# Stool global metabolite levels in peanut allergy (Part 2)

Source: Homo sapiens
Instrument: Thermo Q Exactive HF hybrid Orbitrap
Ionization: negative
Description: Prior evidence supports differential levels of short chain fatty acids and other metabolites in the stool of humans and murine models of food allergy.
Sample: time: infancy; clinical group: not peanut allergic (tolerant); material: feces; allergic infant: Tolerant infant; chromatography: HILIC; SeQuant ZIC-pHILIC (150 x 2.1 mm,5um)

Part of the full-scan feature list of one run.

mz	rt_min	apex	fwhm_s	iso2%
264.055	13.45	6.3e4	14	-
89.008	13.45	4.6e4	8	-
111.019	13.45	4.5e4	37	-
258.029	13.50	1.2e5	28	4
322.035	13.50	4.2e4	27	-
129.019	13.52	6.7e4	8	-
245.125	13.52	5.5e4	15	-
217.119	13.52	3.9e4	15	-
94.963	13.52	3.8e4	15	-
185.009	13.54	6.6e4	11	-
161.045	13.56	7.9e4	47	-
129.019	13.58	5.5e4	14	-
152.986	13.60	1.7e5	11	-
113.035	13.60	3.7e4	18	-
105.935	13.62	3.7e4	22	-
92.021	13.64	5.4e4	68	-
89.008	13.64	5.3e4	14	-
164.071	13.66	6.7e4	70	-
223.046	13.66	4.4e4	14	-
117.055	13.66	4.3e4	20	-
235.075	13.66	4.0e4	17	-
124.007	13.73	7.5e4	7	-
283.078	13.73	6.0e4	5	-
971.319	13.73	5.5e4	19	-
162.077	13.73	3.7e4	10	-
100.039	13.75	4.6e4	28	-
103.039	13.77	2.1e5	118	-
808.272	13.77	1.5e5	19	10
317.147	13.77	1.4e5	16	-
909.320	13.77	5.4e4	19	13
89.038	13.80	5.3e4	14	-
151.040	13.80	3.6e4	38	-
517.141	13.82	8.1e4	23	8
94.963	13.82	3.8e4	9	-
101.060	13.84	2.7e5	281	-
87.008	13.90	6.9e4	93	-
317.099	13.92	5.3e4	13	-
74.993	13.96	8.9e4	52	-
145.050	13.96	4.7e4	45	-
241.058	13.99	7.7e4	12	-
